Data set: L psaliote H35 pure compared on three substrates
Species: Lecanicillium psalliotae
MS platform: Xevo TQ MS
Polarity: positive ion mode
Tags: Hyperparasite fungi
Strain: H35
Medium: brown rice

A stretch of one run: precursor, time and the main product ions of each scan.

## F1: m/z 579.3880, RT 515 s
171.1199 3
174.0491 4
227.1414 3
237.0754 20
257.2186 4
283.2632 8
307.1392 4
322.2039 3
322.2787 4
332.1376 4
348.1991 3
377.2984 3
385.1607 7
393.3038 15
413.2678 4
419.3228 4
459.3235 100
459.3481 14
460.1865 11
460.3135 7
460.3310 7
463.2694 4
497.4434 4
505.3279 7
519.3445 31
521.3474 7
525.3591 4
526.1797 4
527.2478 4
537.3180 6
539.4941 6
560.4339 12
561.4902 3
564.3156 6
564.3892 7
579.3831 12

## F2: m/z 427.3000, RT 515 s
106.0777 25
109.1040 65
133.1026 36
137.1339 45
145.0992 67
146.1018 25
147.1160 29
159.1131 26
160.1182 25
176.1538 25
177.0950 26
185.1393 29
189.1303 38
191.1064 30
193.1209 39
199.1383 48
227.1432 34
229.1656 34
235.1526 40
269.2189 30
270.2156 34
271.1730 46
285.1799 61
296.1690 51
297.2235 26
299.0155 42
305.2374 35
310.2145 60
311.2902 37
353.2539 92
373.1786 58
395.2940 70
395.3161 26
409.3401 28
409.3585 44
410.3531 100

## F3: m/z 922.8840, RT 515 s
81.0663 18
160.1305 19
171.1163 23
235.1706 23
277.2023 33
277.2233 30
279.0534 35
302.2050 37
408.4225 31
437.8874 20
491.3770 74
503.3877 63
507.3953 48
508.4035 23
531.4018 21
531.4269 20
532.3946 24
532.4124 18
547.2788 17
547.5891 24
575.4966 100
575.5147 47
576.4824 20
576.5042 65
589.4761 24
590.4828 38
597.4904 21
607.4036 20
607.4739 40
613.4803 42
613.7281 26
615.4908 24
854.8756 20
870.7214 25
890.5832 26
905.6730 21

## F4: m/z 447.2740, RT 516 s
109.0998 29
133.1092 19
163.1454 30
173.1281 17
207.1176 41
208.1183 26
221.1372 16
239.1781 48
250.1728 41
253.1934 19
263.1454 31
273.1606 19
282.1458 19
297.1498 18
306.0396 24
309.1543 77
320.1719 24
323.1974 25
324.1768 35
325.1811 17
326.1878 25
327.3096 19
350.1116 69
363.3073 22
365.1990 18
365.2141 18
380.2271 100
389.2481 25
389.2877 23
390.2973 18
394.2742 25
409.3146 72
418.3138 23
428.2526 19
428.2645 28
431.1744 20

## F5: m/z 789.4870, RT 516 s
107.0822 3
169.1031 5
187.1526 4
226.1612 8
226.1776 12
241.1991 5
250.1716 24
251.1801 9
270.2336 3
297.2588 9
301.1937 5
321.2103 13
333.2552 6
345.2742 6
346.1209 3
361.2867 7
375.3030 7
376.3116 100
377.3106 28
377.3313 11
413.2002 4
427.2994 6
428.3235 5
481.2043 7
507.2822 5
509.4346 6
557.2598 5
576.5043 3
617.3585 3
625.3662 3
647.2531 6
655.3674 4
683.4048 4
715.3481 4
753.3863 5
754.3987 5

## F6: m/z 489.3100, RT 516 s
105.1115 8
119.0838 10
131.9362 8
149.1023 6
153.0902 9
179.1423 7
239.2337 6
249.0965 7
256.2644 9
263.2254 14
265.0556 6
286.9872 10
291.2234 9
321.1271 39
361.2937 8
363.2924 6
367.2336 8
377.1810 88
379.2012 7
394.3143 8
399.3191 9
402.2768 6
404.6850 7
431.1932 17
431.3052 12
433.2554 40
433.3056 10
447.2808 100
448.2853 64
448.3245 7
449.2995 19
450.2948 11
472.1945 9
475.1624 7
487.3716 10
489.3043 65

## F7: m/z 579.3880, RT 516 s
163.1472 11
184.1226 14
224.1566 25
237.0761 13
237.0912 18
282.2630 22
301.2091 24
311.2948 13
377.3224 11
378.2182 10
399.2599 38
402.3411 45
418.3172 19
454.1985 15
459.2952 12
459.3286 100
460.3299 69
460.3498 13
477.3285 11
501.3756 12
505.4037 16
518.4191 13
520.3342 25
537.3355 23
538.3372 22
539.3547 11
542.1667 12
546.1148 10
551.3130 11
559.4818 9
560.3388 10
565.3374 23

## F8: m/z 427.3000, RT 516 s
69.0659 82
128.0739 36
133.0637 29
135.0831 41
145.1005 46
159.0784 30
161.1393 100
171.1010 49
181.1040 25
185.1330 27
187.1483 41
189.1317 41
191.1054 28
195.1121 25
215.1480 32
215.1830 34
223.1480 27
225.1308 42
225.1743 28
253.1612 27
271.1784 39
301.2541 33
309.2508 26
325.2114 34
339.2031 86
353.2491 78
355.2992 52
367.3264 30
377.2814 31
382.3519 32
395.2812 27
395.2993 50
397.2173 30
409.2171 28
409.3368 25
423.6909 59

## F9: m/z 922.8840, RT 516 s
107.0855 38
163.1463 35
251.1786 56
265.2462 25
277.2115 55
337.2605 34
351.0811 46
351.2564 57
467.3794 27
489.3376 42
491.3815 63
492.3657 27
492.3857 50
507.3989 67
528.1226 27
531.3905 34
531.4133 28
532.4202 27
544.2724 100
557.3183 25
575.5038 87
576.5043 33
577.5325 27
589.4717 30
607.4702 48
613.4823 92
613.5052 32
631.4766 31
633.4441 30
644.4634 26
785.5762 28
807.5563 26
833.6828 27
860.3862 27
893.6920 27
906.6929 31

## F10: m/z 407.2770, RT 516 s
81.0712 9
135.1136 15
137.1306 12
157.1028 19
173.1342 20
183.1172 9
186.1420 10
195.1202 9
197.1333 18
199.1491 17
211.1407 8
213.1630 11
227.1425 11
235.1458 14
237.1637 12
239.1761 10
249.1658 41
250.1740 48
251.1792 36
252.1830 10
263.1831 9
264.1914 9
277.1954 10
281.1895 10
282.1997 15
305.2340 10
319.1935 34
321.2291 9
337.2440 10
349.2652 14
349.2870 20
350.2977 11
375.3055 100
376.3098 27
391.3017 18
394.3911 18

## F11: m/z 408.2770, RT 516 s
107.0853 3
145.1019 3
155.0823 3
157.1068 4
159.1194 4
171.1196 3
197.1342 6
199.1482 4
213.1633 8
227.1412 4
235.1447 3
249.1516 5
249.1674 6
250.1710 5
251.1442 3
251.1781 7
265.1916 4
268.1795 4
283.1680 3
285.1885 3
291.2090 5
319.1953 100
320.1975 22
321.2089 30
339.2400 3
375.2869 8
375.3063 8
376.3073 7
379.2972 6
391.3055 4

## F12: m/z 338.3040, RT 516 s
83.0823 18
138.8559 20
140.9193 25
145.1040 23
154.8596 22
165.8576 26
166.8566 25
168.8687 27
168.8859 32
172.9148 21
173.1310 20
184.1210 18
184.8658 20
197.8929 38
201.1687 20
213.1268 22
213.8870 21
214.9182 74
215.9122 23
217.0290 29
221.8533 23
228.8692 31
236.0138 30
238.0888 27
254.8617 20
256.1632 33
256.8440 31
256.8627 62
257.8347 22
258.8605 100
281.1830 25
281.2007 19
283.1747 21
301.0182 34
301.0782 25
305.2416 18

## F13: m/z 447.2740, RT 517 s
203.8663 47
214.9229 24
228.0717 24
231.7954 21
231.8076 31
233.8094 64
251.8165 26
262.1246 28
273.7893 20
275.7960 100
277.7853 40
290.1797 23
295.1714 31
311.8154 24
318.7963 66
319.1952 35
319.8027 22
321.2057 34
322.7985 21
335.0460 28
337.1841 24
346.9673 22
349.2212 31
363.7886 80
364.7579 47
365.2149 27
365.7753 26
367.1599 38
367.7886 68
372.7014 21
391.2096 20
391.2235 21
391.3020 36
396.1107 29
406.2610 22
445.0803 22

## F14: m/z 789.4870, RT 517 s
89.0592 14
184.0726 54
226.1703 19
235.1485 14
250.1700 21
251.1806 27
335.1679 19
376.3175 100
377.3137 27
378.3223 16
423.1870 21
430.1958 15
471.1715 17
475.3766 17
491.3718 37
492.7231 13
502.3286 78
503.3277 23
517.3528 13
539.4962 54
557.8086 18
570.0867 12
576.1234 28
584.9296 31
599.4951 11
601.5195 31
602.4907 17
602.5316 16
606.5556 13
611.3141 16
637.6873 12
653.3496 14
692.3891 11
709.2905 14
754.3782 15
771.3862 18

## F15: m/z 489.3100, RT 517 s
156.9789 12
211.0830 13
235.1429 11
254.8018 11
263.2334 13
273.8055 13
274.1553 16
274.8002 23
276.8017 15
276.9234 13
280.8475 14
296.1941 17
316.7963 32
317.8055 11
318.7916 85
319.7962 12
320.7936 18
325.2007 11
335.1731 11
370.1381 16
377.1869 22
406.7946 17
408.1274 95
408.7900 13
409.1300 29
410.1276 100
411.1335 17
419.2940 11
426.1385 14
428.1332 20
433.1747 15
447.2891 15
448.1462 13
449.3040 12
450.1378 17
489.3047 42

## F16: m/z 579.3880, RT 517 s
188.8974 45
195.9583 31
207.0150 32
261.8427 39
299.9757 65
302.8159 100
318.1705 30
349.1813 30
377.7261 40
399.9166 30
406.0043 43
411.8472 61
435.6937 38
438.5217 31
458.1317 51
459.3327 67
462.8788 33
468.1208 29
469.2840 28
474.1698 29
478.0953 39
482.1737 31
487.0637 58
492.8549 29
495.7146 49
500.2587 28
501.6118 42
502.3354 88
531.0841 41
537.3626 28
538.2806 35
539.3477 30
540.3428 28
566.8449 46
575.5110 42
577.5040 28

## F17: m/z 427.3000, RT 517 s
117.0736 10
145.1003 7
159.0867 8
164.9893 8
175.1166 6
215.1408 13
235.9831 9
254.9381 7
257.8188 8
274.8180 7
286.8582 6
301.8191 7
302.8195 12
302.8584 13
302.8820 11
303.2159 99
303.8292 10
304.2169 40
305.2062 7
305.2360 35
306.2246 17
306.2394 18
313.1769 7
319.1963 100
323.2484 14
335.1622 17
341.0244 6
341.1402 8
344.9886 14
346.8104 6
347.0539 9
347.8141 22
367.1542 8
369.2705 7
387.1554 11
409.3460 6

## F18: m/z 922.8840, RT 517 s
91.0581 29
121.0979 31
155.0790 39
184.0754 43
293.2206 27
324.9897 34
348.1248 27
386.1934 34
407.2802 43
435.0679 32
437.1789 28
455.1136 29
484.8373 36
502.3281 100
531.4058 42
540.0729 42
546.2289 44
565.0375 30
575.4899 79
576.5072 35
589.4941 29
592.2910 32
601.5337 82
602.4341 33
603.5496 34
631.5299 36
647.8951 28
655.5499 28
667.4444 37
674.0926 40
718.1863 54
730.0999 54
746.6058 37
775.5731 31
787.6056 66
806.4363 62

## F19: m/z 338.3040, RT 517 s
100.9341 11
126.1001 16
131.0001 13
131.8778 11
149.1149 11
153.0228 12
166.8617 16
168.8676 41
169.8712 27
170.8897 14
172.8595 12
180.8681 35
184.8574 22
184.8698 20
197.8873 13
213.8637 22
217.9857 12
219.8609 37
221.8582 34
230.8608 34
230.8752 49
247.2490 13
249.1163 28
251.0869 13
254.9593 14
255.1371 16
255.8305 25
256.8684 17
257.8326 22
258.8632 100
259.8692 44
276.9610 16
283.2513 19
298.0822 13
301.0709 23
321.1524 21

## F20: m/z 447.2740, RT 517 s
202.8051 44
229.8026 35
236.0613 31
249.1646 56
264.7973 35
275.7948 70
277.7909 23
277.8129 29
278.8123 32
281.0656 42
282.8148 35
297.8045 30
298.2800 24
298.8196 38
303.0859 24
318.7964 100
320.7975 25
322.2042 25
332.2605 37
335.1670 35
346.8236 24
353.2134 27
356.8077 33
363.8001 42
364.7990 27
365.7817 34
365.7975 46
366.8006 61
366.9165 41
367.2745 44
367.7853 48
406.0929 37
407.1310 37
407.2991 29
409.2991 45
428.2472 70

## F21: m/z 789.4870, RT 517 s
184.0747 45
191.1104 27
226.1695 32
250.1713 33
281.1541 20
337.1113 16
342.9799 25
376.3162 100
377.3244 45
378.3126 35
387.9336 15
427.3105 31
456.9061 17
469.0152 34
491.3709 20
501.6655 19
502.3404 29
505.2916 15
519.9459 34
535.4422 15
536.6039 21
551.6647 15
575.5051 21
582.1239 18
599.5023 18
601.5132 41
601.5541 19
619.3461 45
627.6320 20
630.1036 24
658.8473 21
672.5186 16
681.5154 17
722.5943 16
728.3130 40
730.9122 15

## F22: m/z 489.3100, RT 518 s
193.0350 7
257.0499 8
274.8012 32
280.8092 7
291.2001 10
316.7955 10
318.7946 61
319.7928 11
320.7853 12
330.8564 6
331.8422 6
333.1477 8
337.7974 7
349.1409 7
362.7919 16
367.0970 14
367.8042 12
368.1049 9
377.1812 10
385.1151 8
390.8694 11
397.1133 7
407.1268 7
408.1281 100
409.1315 28
410.1285 48
411.1413 6
415.1394 9
426.1490 12
428.1453 9
434.0834 6
447.2933 13
450.2555 10
456.1688 8
481.0781 8
489.3110 13

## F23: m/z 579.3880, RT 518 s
197.9789 31
230.9871 38
233.0871 33
313.8795 30
314.8100 36
329.0198 69
334.7970 85
350.7715 30
354.0863 90
361.7736 49
381.2314 32
386.0329 30
395.2700 33
395.3371 30
397.9878 38
406.7580 62
411.0295 44
423.7553 35
432.1362 54
437.1925 52
443.1808 58
450.8737 44
452.1246 54
465.0970 39
467.2238 32
469.0571 69
472.2738 44
477.6795 31
488.8985 35
499.1194 50
501.1813 81
525.1403 50
539.9592 35
544.2032 48
550.4413 36
553.3413 100

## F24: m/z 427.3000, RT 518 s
107.0882 17
129.0690 25
137.0555 17
149.1290 21
149.9989 26
184.0704 26
207.1474 23
211.9515 30
231.1440 17
235.9449 49
240.0945 50
259.9102 34
275.9844 19
277.9619 31
287.2087 33
291.9753 32
294.8074 17
297.0254 25
302.2541 22
303.2135 44
304.2178 35
305.0293 17
305.9711 18
311.1680 51
316.9973 35
319.1945 100
323.8588 32
327.2575 20
335.1651 59
342.0242 16
344.9872 23
345.0107 21
347.0233 34
347.1847 20
347.9526 65
367.1967 17

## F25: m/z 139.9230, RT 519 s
58.9308 3
60.9899 11
96.9611 3
97.9546 17
97.9645 10
98.9616 61
100.9495 5
100.9566 16
102.0139 100
102.1046 16
103.0167 3
115.0536 16
120.0214 9
128.9452 5

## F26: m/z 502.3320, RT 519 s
86.1000 1
181.0297 2
182.0401 2
184.0739 1
196.9830 2
246.8611 2
256.0358 2
258.9948 2
261.9333 2
335.1679 1
359.9768 1
369.1595 2
373.7969 1
375.7824 3
375.8350 4
377.8492 1
379.2573 2
380.1126 1
389.8220 1
398.0844 1
417.4058 1
422.1462 2
423.8100 1
443.2557 11
445.2650 2
445.8449 2
450.3098 2
460.1896 2
461.1900 1
461.4952 1
463.2816 1
463.3227 3
467.1501 1
492.7792 1
500.3885 2
502.3300 100

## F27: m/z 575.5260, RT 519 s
95.0854 46
105.0692 35
109.0992 62
121.1018 42
123.1216 49
135.1164 55
142.1086 30
239.2161 50
245.2215 36
263.2424 47
265.2597 46
365.7864 47
378.7231 39
384.4084 36
390.1064 100
399.2359 33
404.0326 36
406.7615 58
420.9347 30
425.0246 35
425.4174 30
435.1390 31
442.9489 34
446.8595 34
449.7193 41
462.9164 67
476.9793 30
477.9600 38
478.9443 30
479.0626 37
493.1357 31
494.1235 31
496.1291 48
499.8804 31
522.6764 35
547.0464 35

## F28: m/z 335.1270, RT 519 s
164.8335 8
172.8584 32
172.8667 15
173.8711 14
197.8959 10
206.9309 6
207.8307 13
209.1339 6
209.8244 6
217.8629 68
217.8790 20
218.9448 6
219.8596 9
225.8396 11
231.8307 6
232.8891 5
233.8744 6
235.8695 6
235.9392 33
238.1036 9
240.8950 5
247.9646 8
248.9668 10
252.8305 28
252.9699 17
253.1337 5
253.8383 12
254.8191 6
255.1244 5
255.8373 8
275.9571 13
276.9662 100
277.9649 23
293.1163 5
293.8534 7
320.2025 6

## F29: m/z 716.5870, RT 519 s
137.0553 3
174.9387 4
319.2667 4
347.0721 3
523.0179 4
575.5027 100
576.5078 47
577.5186 27

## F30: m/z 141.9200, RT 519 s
60.9856 8
100.9575 3
102.0142 100
103.9562 22
120.0231 9
